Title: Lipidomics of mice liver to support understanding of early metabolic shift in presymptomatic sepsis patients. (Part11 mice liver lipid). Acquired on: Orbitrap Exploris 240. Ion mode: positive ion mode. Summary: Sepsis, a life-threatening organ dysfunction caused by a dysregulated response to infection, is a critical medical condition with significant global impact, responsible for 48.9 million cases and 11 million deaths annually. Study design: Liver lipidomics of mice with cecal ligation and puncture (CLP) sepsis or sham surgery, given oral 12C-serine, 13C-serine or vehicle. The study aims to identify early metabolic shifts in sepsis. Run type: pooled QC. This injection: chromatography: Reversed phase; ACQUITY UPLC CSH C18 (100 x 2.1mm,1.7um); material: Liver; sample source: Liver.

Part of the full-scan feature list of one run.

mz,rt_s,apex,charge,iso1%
914.817,969,4.7e6,1,63
202.078,969,1.2e6,-,-
919.715,970,4.4e6,1,63
940.833,970,3.3e6,1,67
926.817,970,2.6e6,1,76
922.785,972,1.9e6,1,68
978.848,972,7.4e5,1,69
964.832,972,3.6e5,1,65
924.799,972,1.2e6,1,52
927.741,972,1.0e6,1,60
943.715,972,8.8e5,1,61
948.801,972,8.0e5,1,70
969.732,972,4.6e5,1,59
1424.391,973,7.9e5,1,134
929.755,973,5.9e5,-,-
953.758,973,4.9e5,1,57
782.723,973,4.2e5,1,44
1100.312,974,3.9e6,2,202
936.789,975,2.3e6,2,135
936.289,975,1.1e6,-,-
860.770,976,3.9e5,1,61
904.745,980,3.9e5,-,-
919.716,980,3.9e5,1,66
930.761,980,3.4e5,1,56
1137.321,981,2.3e6,2,212
829.798,982,4.9e6,1,53
834.754,982,2.8e6,1,54
885.861,982,1.9e6,1,57
850.728,982,1.3e6,1,55
871.846,982,9.8e5,1,60
857.830,982,8.0e5,1,58
973.798,982,2.0e6,2,138
973.297,982,9.6e5,-,-
801.694,983,5.0e5,1,46
827.710,983,3.5e5,1,56
796.739,984,7.9e5,1,57
822.754,984,5.5e5,1,66
852.801,984,4.9e5,1,49
848.770,984,4.0e6,1,59
904.831,984,2.4e6,1,52
853.726,984,2.1e6,1,55
869.699,984,1.1e6,1,59
890.817,984,8.5e5,1,56
895.715,985,4.5e6,1,61
916.833,985,3.6e6,1,65
942.848,985,1.7e6,1,67
905.757,985,4.3e6,1,61
956.864,985,4.1e6,1,68
921.731,985,2.5e6,1,62
928.832,985,1.6e6,1,59
926.817,987,9.5e5,1,58
1174.831,987,3.7e6,2,160
1174.330,987,1.6e6,-,-
931.773,987,3.3e5,1,64
1010.307,989,6.9e5,2,197
810.755,991,4.7e5,1,61
815.710,991,3.4e5,1,56
1211.340,993,9.8e5,2,235
1047.317,996,5.0e5,2,187
1248.350,999,5.8e5,2,239
881.757,1000,2.0e6,1,64
897.731,1000,1.1e6,1,58
918.848,1000,7.2e5,1,64
855.741,1000,6.5e5,1,62
876.801,1001,3.5e6,1,60
902.817,1001,2.2e6,1,68
932.864,1001,1.8e6,1,69
907.773,1001,1.3e6,1,60
824.770,1001,1.2e6,1,53
850.786,1001,1.1e6,1,55
958.880,1001,9.8e5,1,68
829.726,1001,6.9e5,1,49
906.846,1001,6.8e5,1,58
880.833,1001,6.2e5,1,65
930.847,1001,4.2e5,1,51
871.715,1001,3.5e5,1,55
923.746,1001,7.1e5,1,68
928.832,1001,5.2e5,1,59
944.864,1001,4.4e5,1,74
845.700,1001,3.3e5,1,60
1084.827,1003,7.1e5,2,133
1285.359,1005,4.2e5,2,243
1338.278,1011,4.9e5,1,89
1158.846,1014,3.4e5,2,167
852.802,1017,6.1e5,1,64
857.757,1017,3.7e5,1,56
908.864,1017,3.6e5,1,63
880.832,1033,4.4e5,1,70
908.864,1047,3.2e5,1,57
371.240,1158,6.8e5,-,-
228.105,1169,8.9e5,-,-
721.579,1245,4.0e5,-,-
216.923,1258,4.7e5,-,-
388.394,1259,2.9e6,1,30
360.363,1259,1.5e6,1,26
295.957,1261,4.9e5,-,-
226.951,1261,1.9e6,1,4
430.914,1261,8.8e5,1,6
498.901,1261,5.7e5,1,9
272.944,1261,4.7e5,1,20
634.876,1261,4.5e5,-,-
362.926,1262,5.9e5,-,-
566.889,1262,5.7e5,-,-
702.864,1262,3.6e5,1,13
424.897,1262,3.2e5,-,-
288.922,1263,7.6e5,1,4
